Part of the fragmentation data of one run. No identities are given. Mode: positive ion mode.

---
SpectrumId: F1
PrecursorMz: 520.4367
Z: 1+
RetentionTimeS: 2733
mass: [264.2267, 461.2982, 462.7990, 478.4816, 502.5672, 503.4166, 504.2098, 514.8351]
ab: [100, 4, 8, 9, 71, 96, 4, 7]

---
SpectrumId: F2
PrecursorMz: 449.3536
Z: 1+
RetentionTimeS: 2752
mass: [85.0675, 86.1077, 98.9954, 100.0522, 141.0531, 142.0709, 143.0475, 289.1993, 290.1633, 291.1333, 307.1483, 308.1985, 309.2796, 431.4932]
ab: [28, 12, 23, 13, 87, 67, 15, 41, 95, 100, 5, 17, 23, 10]

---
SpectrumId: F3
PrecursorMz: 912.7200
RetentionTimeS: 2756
mass: [283.0616, 287.1273, 478.3655, 526.4091, 588.6147, 602.3075, 630.6727, 634.5663, 648.4225, 650.7868, 651.7363, 652.7515, 658.4354, 698.6033, 763.6896, 782.3692, 794.7319, 797.7122, 826.5355, 827.5732, 828.4340, 853.9194, 854.8305, 875.6671, 876.6663, 894.9867, 903.6011, 904.5846]
ab: [15, 13, 7, 8, 7, 6, 7, 11, 7, 13, 19, 100, 6, 11, 7, 15, 14, 7, 7, 30, 14, 6, 6, 7, 7, 12, 9, 6]

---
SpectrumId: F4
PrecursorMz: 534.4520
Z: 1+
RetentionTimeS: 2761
mass: [171.0637, 195.1041, 265.3040, 297.2730, 306.2845, 307.3347, 323.3768, 349.2789, 360.3011, 367.2073, 408.3658, 446.4488, 447.4665, 471.4090, 473.2052, 474.4138, 476.3418, 478.7640, 479.3675, 489.5081, 491.3907, 498.5599, 506.3832, 511.9095, 516.4658, 517.3627, 518.4185, 525.7874]
ab: [13, 5, 5, 6, 5, 7, 5, 9, 5, 5, 6, 5, 17, 5, 5, 13, 15, 8, 9, 9, 6, 16, 7, 17, 100, 89, 5, 26]

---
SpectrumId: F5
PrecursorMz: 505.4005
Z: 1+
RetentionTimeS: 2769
mass: [137.0038, 139.1031, 393.3828, 417.3531, 427.4833, 429.5122, 439.7644, 445.4467, 446.2675, 460.5565, 478.6654, 486.7986, 487.5547, 488.4470]
ab: [6, 8, 9, 5, 8, 7, 12, 6, 7, 10, 5, 8, 100, 6]

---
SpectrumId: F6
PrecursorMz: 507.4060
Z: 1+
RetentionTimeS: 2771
mass: [121.0428, 132.1359, 151.1581, 225.1161, 237.2685, 243.0596, 253.2606, 271.0612, 349.2921, 361.3382, 375.4427, 387.4077, 389.4603, 407.4773, 409.4329, 410.3371, 423.3475, 447.5053, 448.5131, 449.4902, 451.3497, 452.3124, 461.5091, 462.5040, 471.4932, 487.7012, 488.9566, 495.3843]
ab: [18, 26, 30, 61, 12, 23, 31, 15, 16, 20, 12, 15, 13, 18, 15, 24, 25, 100, 71, 17, 50, 31, 53, 84, 97, 12, 35, 15]

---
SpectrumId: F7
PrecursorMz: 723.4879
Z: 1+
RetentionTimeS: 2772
mass: [184.0486, 364.1201, 365.3136, 403.0656, 435.4761, 463.5586, 469.4737, 471.9503, 498.6694, 537.6337, 538.5328, 541.4589, 549.5909, 578.4497, 586.7495, 599.6672, 621.6164, 625.5026, 646.6443, 660.7089, 663.6437, 664.5916, 665.5336, 682.4946, 687.6066, 704.7405, 705.7021, 706.5692]
ab: [77, 8, 7, 9, 17, 8, 9, 7, 8, 21, 93, 30, 10, 7, 10, 57, 14, 33, 8, 7, 14, 55, 100, 7, 16, 12, 50, 50]

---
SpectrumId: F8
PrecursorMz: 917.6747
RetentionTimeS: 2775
mass: [286.9393, 469.3488, 470.3712, 471.3694]
ab: [19, 58, 100, 56]

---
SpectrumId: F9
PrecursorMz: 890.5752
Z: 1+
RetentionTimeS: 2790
mass: [287.1227, 445.3773, 459.4720, 487.3198, 542.4742, 583.7141, 586.3831, 592.4625, 605.6314, 607.5337, 628.6791, 629.6653, 630.7721, 635.0277, 648.4255, 693.8089, 724.6022, 726.4619, 727.2416, 750.8835, 780.7192, 803.7643, 805.8564, 827.8745, 831.5953, 832.5740, 872.5811, 873.5617]
ab: [20, 14, 10, 9, 9, 9, 17, 9, 15, 9, 37, 19, 20, 21, 10, 15, 9, 13, 8, 19, 8, 100, 8, 19, 31, 26, 24, 15]

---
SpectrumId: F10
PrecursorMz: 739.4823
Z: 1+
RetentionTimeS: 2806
mass: [184.0007, 265.2141, 270.2657, 321.3936, 327.2606, 401.4126, 422.4312, 463.3395, 475.1266, 503.4340, 556.5311, 594.4304, 598.5596, 603.6118, 609.4249, 615.6265, 619.6953, 641.5705, 652.7134, 665.6182, 679.4530, 680.6500, 681.6858, 693.9239, 694.5788, 721.5377, 722.4848, 731.0668]
ab: [5, 5, 5, 6, 5, 9, 7, 6, 6, 33, 10, 6, 22, 14, 6, 12, 7, 6, 8, 10, 6, 100, 21, 6, 16, 18, 7, 9]

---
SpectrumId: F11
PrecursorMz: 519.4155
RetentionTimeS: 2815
mass: [407.4252, 419.3401, 445.4107, 459.4880, 460.3806, 463.3320, 473.5225, 474.3398, 479.9937, 493.0963, 501.5424, 502.5208, 510.7848]
ab: [7, 9, 4, 9, 6, 69, 12, 5, 6, 5, 100, 6, 7]

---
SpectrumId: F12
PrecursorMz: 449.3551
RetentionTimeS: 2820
mass: [85.0293, 99.0496, 100.1314, 141.0353, 142.0528, 143.0552, 149.0056, 149.9120, 150.9568, 289.2712, 290.1634, 291.1493, 308.1948, 309.2355, 431.4081]
ab: [25, 18, 8, 65, 52, 12, 5, 7, 5, 39, 88, 100, 16, 18, 19]

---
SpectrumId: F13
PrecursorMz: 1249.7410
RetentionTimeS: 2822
mass: [730.4099, 884.7861, 885.7488, 1046.8263, 1047.8735]
ab: [5, 100, 13, 68, 9]

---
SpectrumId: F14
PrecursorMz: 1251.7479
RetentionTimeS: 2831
mass: [884.6873, 885.7094, 886.6796, 1046.7152, 1047.7332, 1048.7251, 1251.7609]
ab: [8, 26, 10, 3, 16, 9, 100]

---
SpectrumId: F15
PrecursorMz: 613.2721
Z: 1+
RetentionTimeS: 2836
mass: [239.2152, 340.0210, 594.6653, 596.1940]
ab: [42, 24, 5, 100]

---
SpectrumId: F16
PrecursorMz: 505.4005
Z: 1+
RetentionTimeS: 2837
mass: [149.1003, 154.0573, 180.1806, 243.7245, 266.3210, 291.2939, 306.8680, 313.1691, 361.4238, 363.4254, 378.0096, 406.3682, 417.4502, 443.4465, 448.4695, 449.4894, 461.6801, 469.7233, 477.0182, 487.5265, 488.5091, 496.9386]
ab: [6, 4, 5, 4, 5, 10, 17, 6, 4, 4, 4, 6, 7, 5, 10, 9, 6, 21, 10, 100, 17, 21]

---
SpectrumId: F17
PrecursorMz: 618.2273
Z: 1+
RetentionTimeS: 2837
mass: [208.8999, 239.1779, 241.2391, 264.1189, 308.2965, 323.3595, 355.3851, 441.5324, 445.3602, 450.5490, 455.6780, 478.3495, 483.5879, 506.5381, 513.5159, 539.4259, 542.6544, 544.5648, 557.6776, 560.2029, 572.6368, 573.4045, 581.9091, 582.8341, 599.6349, 600.6479, 601.4883, 604.0259]
ab: [7, 8, 6, 9, 6, 8, 8, 6, 9, 8, 8, 8, 8, 10, 8, 7, 17, 8, 23, 14, 6, 7, 12, 6, 60, 100, 49, 14]

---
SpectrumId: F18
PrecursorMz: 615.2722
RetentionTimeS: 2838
mass: [239.2212, 240.2734, 241.2627, 340.0825, 341.0825, 342.0453, 598.1937]
ab: [29, 9, 10, 7, 6, 11, 100]

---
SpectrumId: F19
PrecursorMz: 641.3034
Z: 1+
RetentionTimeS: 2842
mass: [199.1230, 226.1677, 239.0588, 270.3142, 279.2433, 328.3427, 351.2488, 353.3523, 354.4080, 364.3872, 378.9644, 413.1801, 481.4948, 516.5976, 517.5814, 521.4636, 538.5397, 539.6613, 555.4268, 565.3914, 581.4819, 583.5525, 585.4520, 588.7628, 596.5300, 605.7386, 623.4207, 624.4658]
ab: [10, 19, 8, 10, 12, 14, 8, 100, 41, 12, 9, 10, 8, 21, 94, 8, 9, 15, 8, 16, 9, 19, 36, 10, 42, 20, 46, 46]

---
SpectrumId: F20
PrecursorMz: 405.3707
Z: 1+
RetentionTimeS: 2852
mass: [293.2683, 294.2436, 387.3816]
ab: [100, 12, 14]

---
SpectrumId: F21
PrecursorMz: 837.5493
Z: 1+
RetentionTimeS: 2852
mass: [146.9827, 184.0737, 191.0735, 413.0738, 632.6416, 652.5316, 654.6148, 670.7944, 673.4524, 726.5028, 778.6089]
ab: [9, 70, 5, 7, 7, 24, 100, 6, 7, 6, 38]

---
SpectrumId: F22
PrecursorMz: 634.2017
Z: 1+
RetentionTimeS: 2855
mass: [184.0580, 536.5909, 574.4194, 576.5385, 615.6505, 616.6553, 617.6633]
ab: [17, 7, 5, 5, 19, 100, 34]

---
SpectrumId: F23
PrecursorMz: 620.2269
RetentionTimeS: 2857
mass: [254.2632, 270.1769, 281.2935, 337.3691, 384.6608, 441.5127, 489.5584, 493.5110, 507.7271, 508.3923, 522.7147, 525.7744, 527.6175, 531.5995, 555.4501, 558.8336, 559.9933, 560.6456, 561.5829, 562.6697, 564.5701, 569.8551, 571.4807, 574.6488, 599.0120, 601.8478, 602.6652, 603.5997]
ab: [7, 12, 9, 13, 10, 8, 15, 9, 11, 8, 7, 9, 8, 9, 27, 13, 15, 26, 12, 11, 23, 8, 9, 21, 9, 54, 100, 67]

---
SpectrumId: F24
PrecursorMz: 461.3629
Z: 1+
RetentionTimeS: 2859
mass: [83.0363, 85.0435, 99.0307, 141.0257, 148.9397, 155.0331, 167.0216, 289.0898, 303.1109, 307.1819, 321.1892]
ab: [12, 46, 57, 99, 12, 56, 7, 100, 86, 77, 62]

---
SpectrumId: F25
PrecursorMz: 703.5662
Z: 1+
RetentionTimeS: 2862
mass: [184.0132, 184.9592, 185.9657, 685.5831]
ab: [100, 34, 13, 20]

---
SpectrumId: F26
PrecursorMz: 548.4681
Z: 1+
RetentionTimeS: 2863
mass: [204.9580, 239.2027, 241.2543, 283.1851, 295.2168, 313.3438, 365.1300, 375.9844, 389.4420, 393.3430, 428.3540, 432.4704, 437.4672, 449.3376, 461.3297, 488.7057, 489.4741, 492.3102, 493.3576, 502.5368, 503.4624, 507.3116, 513.4447, 514.8612, 525.4066, 530.4612, 531.4980, 540.1055]
ab: [9, 8, 6, 8, 6, 7, 8, 7, 5, 6, 6, 9, 6, 8, 6, 16, 21, 10, 77, 5, 22, 10, 7, 9, 7, 100, 53, 44]

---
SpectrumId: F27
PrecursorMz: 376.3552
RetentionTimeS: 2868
mass: [71.0044, 110.9783, 123.1084, 135.1021, 140.0996, 165.1955, 198.0860, 203.1836, 219.2060, 231.1689, 252.2991, 258.2767, 262.2921, 265.0107, 271.2757, 291.0268, 293.2755, 294.1964, 299.2504, 321.1024, 323.1642, 327.1438, 331.3257, 335.2746, 340.2198, 341.2619, 358.3683, 359.2927]
ab: [8, 7, 9, 10, 12, 16, 7, 8, 14, 19, 6, 8, 15, 7, 9, 19, 10, 11, 17, 16, 8, 9, 61, 11, 17, 7, 100, 74]

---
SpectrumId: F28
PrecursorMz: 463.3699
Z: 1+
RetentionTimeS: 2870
mass: [83.1034, 86.0884, 99.0354, 141.1506, 142.1665, 143.1789, 148.9867, 155.0670, 156.1608, 157.2041, 193.1468, 289.2554, 290.2864, 291.1886, 295.1928, 303.0309, 304.2751, 305.2777, 307.2787, 308.2410, 309.2878, 322.2223, 323.3142, 333.1998, 351.2306, 403.4030, 445.4361, 446.2704]
ab: [22, 24, 31, 74, 55, 19, 18, 51, 43, 14, 47, 26, 90, 71, 39, 27, 73, 50, 15, 58, 46, 42, 33, 13, 100, 13, 90, 60]

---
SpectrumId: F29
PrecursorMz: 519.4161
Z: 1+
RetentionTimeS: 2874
mass: [151.0911, 193.1831, 217.1902, 223.1714, 287.3108, 293.3117, 297.3435, 393.2899, 407.3885, 443.4292, 459.4060, 461.3997, 463.4396, 474.5390, 475.4768, 500.5448, 501.5584, 502.5519, 513.5728]
ab: [6, 10, 7, 7, 8, 5, 4, 4, 5, 6, 11, 18, 9, 6, 7, 4, 100, 25, 5]

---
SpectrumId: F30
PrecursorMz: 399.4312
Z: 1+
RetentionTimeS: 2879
mass: [129.0824, 199.1224, 255.2351, 273.2132, 296.3678, 299.1646, 300.1430, 354.4103, 381.4234]
ab: [4, 22, 20, 13, 6, 100, 6, 94, 24]

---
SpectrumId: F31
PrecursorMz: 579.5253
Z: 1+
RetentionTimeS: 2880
mass: [135.1393, 136.1346, 137.1105, 138.0978, 149.1195, 220.1784, 237.2301, 238.1922, 239.2404, 240.2220, 247.2858, 248.2552, 265.2090, 266.2940, 267.3175, 294.1789, 322.3176, 385.4583, 504.5151, 505.5640, 519.3688, 521.4523, 523.2608, 543.4698, 561.5575, 562.4826, 570.9418, 571.6284]
ab: [24, 19, 12, 10, 14, 17, 59, 68, 26, 36, 21, 14, 57, 100, 58, 13, 13, 15, 18, 15, 24, 20, 55, 14, 90, 28, 52, 15]

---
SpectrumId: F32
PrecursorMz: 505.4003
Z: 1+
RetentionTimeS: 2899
mass: [123.0746, 207.2383, 359.2934, 377.4639, 379.3348, 429.3387, 432.5151, 445.4910, 447.3472, 448.2740, 449.4723, 459.4698, 460.5048, 469.5195, 470.5420, 471.4441, 487.5307, 488.6804, 493.4164, 496.9132, 499.8542]
ab: [4, 5, 5, 7, 5, 7, 4, 13, 24, 18, 47, 5, 7, 11, 4, 5, 100, 6, 6, 4, 6]

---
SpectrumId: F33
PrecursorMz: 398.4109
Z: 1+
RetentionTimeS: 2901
mass: [109.1022, 118.8818, 136.9215, 145.8451, 149.8479, 160.9317, 208.9877, 219.7768, 237.0155, 275.7002, 326.2248, 341.2556, 368.3884, 380.3867]
ab: [59, 64, 58, 47, 52, 59, 45, 49, 68, 66, 52, 53, 100, 66]

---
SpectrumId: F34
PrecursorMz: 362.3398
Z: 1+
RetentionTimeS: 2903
mass: [112.9212, 125.8404, 128.9742, 157.8332, 249.1967, 291.2487, 327.3433, 350.0903, 362.3402]
ab: [4, 5, 5, 6, 6, 5, 6, 6, 100]

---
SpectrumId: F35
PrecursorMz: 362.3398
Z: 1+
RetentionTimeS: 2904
mass: [71.0787, 84.9366, 111.0547, 115.0948, 126.1517, 147.0385, 160.0920, 173.0245, 177.1009, 216.0917, 248.2594, 250.1722, 257.2493, 264.2617, 279.9328, 281.0515, 289.3225, 290.3468, 295.0909, 302.2959, 303.2122, 307.3249, 317.1970, 318.2680, 320.2193, 344.2824, 345.3463, 353.9185]
ab: [8, 19, 7, 12, 5, 8, 6, 14, 19, 7, 6, 12, 12, 11, 12, 30, 11, 15, 13, 14, 5, 69, 10, 14, 15, 65, 100, 19]

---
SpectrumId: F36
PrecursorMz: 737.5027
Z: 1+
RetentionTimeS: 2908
mass: [184.0013, 551.6192, 552.6134, 595.7644, 596.6340, 639.4592, 679.6533, 719.5795]
ab: [17, 10, 100, 18, 75, 5, 11, 5]

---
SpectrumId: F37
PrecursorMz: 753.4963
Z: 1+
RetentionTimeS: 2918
mass: [184.0186, 185.0364, 295.2748, 335.8978, 393.4636, 458.4460, 470.2972, 483.6617, 532.5574, 570.6877, 590.3644, 595.5775, 646.7729, 651.5826, 655.4270, 656.0319, 677.6785, 679.7937, 680.7021, 693.4562, 694.5864, 695.6400, 706.6252, 708.8986, 717.7027, 719.5809, 735.8260, 736.7164]
ab: [85, 12, 8, 8, 8, 8, 13, 10, 11, 22, 10, 15, 12, 12, 33, 15, 17, 11, 11, 40, 100, 25, 36, 15, 9, 11, 62, 11]

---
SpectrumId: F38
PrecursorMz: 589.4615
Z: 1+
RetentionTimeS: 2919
mass: [189.1816, 237.1690, 251.3093, 253.2265, 277.3063, 319.3492, 327.3085, 339.2851, 341.3502, 403.4931, 489.7970, 497.4597, 498.4703, 501.5894, 513.5128, 515.6630, 528.8749, 529.7184, 530.5516, 531.5533, 533.0894, 543.7255, 547.5805, 553.7554, 557.5453, 570.6715, 571.7234, 572.5848]
ab: [7, 7, 15, 11, 14, 7, 13, 19, 20, 5, 9, 7, 7, 9, 11, 26, 7, 16, 19, 82, 13, 9, 12, 16, 6, 17, 100, 17]

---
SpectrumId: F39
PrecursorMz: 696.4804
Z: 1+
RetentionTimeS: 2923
mass: [622.4739, 640.5477, 647.5721, 648.5168, 678.6127, 679.5486]
ab: [8, 7, 4, 100, 11, 33]

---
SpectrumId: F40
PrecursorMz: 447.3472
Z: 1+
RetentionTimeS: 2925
mass: [85.0764, 99.0323, 141.0303, 148.9387, 289.1183, 307.1530]
ab: [19, 14, 70, 12, 100, 28]

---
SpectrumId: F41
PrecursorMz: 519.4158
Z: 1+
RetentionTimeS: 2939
mass: [461.4294, 473.4260, 500.6862, 501.6567, 502.5909, 511.0406]
ab: [9, 8, 9, 100, 8, 9]

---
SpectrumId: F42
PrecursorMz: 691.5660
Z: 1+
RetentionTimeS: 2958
mass: [184.0737, 185.0773, 186.0779]
ab: [100, 26, 12]

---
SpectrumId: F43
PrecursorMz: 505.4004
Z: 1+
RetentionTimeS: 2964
mass: [151.0839, 175.1375, 210.1927, 221.1887, 276.2505, 293.2756, 345.3714, 361.2585, 447.5153, 459.4214, 469.5305, 473.4502, 487.5476, 488.4879, 496.9719, 497.5936, 499.4289]
ab: [5, 4, 4, 6, 4, 6, 6, 6, 16, 6, 18, 8, 100, 33, 12, 9, 5]

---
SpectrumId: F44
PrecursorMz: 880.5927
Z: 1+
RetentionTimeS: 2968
mass: [184.0737, 236.7424, 465.2484, 509.1990, 560.0818, 586.6370, 728.4653, 743.4266, 788.6361, 793.4752]
ab: [100, 6, 7, 12, 5, 5, 6, 5, 6, 81]

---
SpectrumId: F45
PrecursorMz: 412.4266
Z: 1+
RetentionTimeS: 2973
mass: [301.1749, 352.4038, 353.7808, 370.4210, 377.4418, 394.4398, 395.3889]
ab: [37, 7, 6, 6, 8, 100, 35]

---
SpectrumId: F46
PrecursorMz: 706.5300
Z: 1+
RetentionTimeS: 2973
mass: [184.0737, 185.0772, 186.0780]
ab: [100, 24, 11]

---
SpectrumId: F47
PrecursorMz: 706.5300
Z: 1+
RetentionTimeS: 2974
mass: [184.0596, 185.0379, 186.0557, 340.0353]
ab: [100, 26, 12, 4]

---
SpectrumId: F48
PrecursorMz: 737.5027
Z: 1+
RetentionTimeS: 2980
mass: [184.0737, 299.1439, 327.1751, 345.1855, 605.3767, 639.4412]
ab: [28, 6, 16, 7, 4, 100]

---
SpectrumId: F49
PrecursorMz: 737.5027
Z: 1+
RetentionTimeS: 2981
mass: [184.0082, 551.5950, 552.5785, 639.5124, 679.5322]
ab: [6, 4, 43, 100, 17]

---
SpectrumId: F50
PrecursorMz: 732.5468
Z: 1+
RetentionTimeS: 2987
mass: [184.0232, 185.0268, 186.0287, 578.6349]
ab: [100, 26, 9, 13]

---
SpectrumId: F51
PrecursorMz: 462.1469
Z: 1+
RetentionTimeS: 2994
mass: [149.0452, 150.0437, 167.0565, 225.0438, 226.0429, 341.0190, 342.0186, 359.0288, 360.0297, 430.0902]
ab: [21, 9, 6, 6, 5, 30, 100, 31, 88, 31]

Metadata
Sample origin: Homo sapiens
Acquired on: LTQ Orbitrap Velos
Sample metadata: material: primary lung fibroblasts; method: lipidomics LC-MS/MS, positive mode, HSS T3, LTQ Orbitrap Velos; treatment: icMERS-CoV infection; time: 24 h
Study: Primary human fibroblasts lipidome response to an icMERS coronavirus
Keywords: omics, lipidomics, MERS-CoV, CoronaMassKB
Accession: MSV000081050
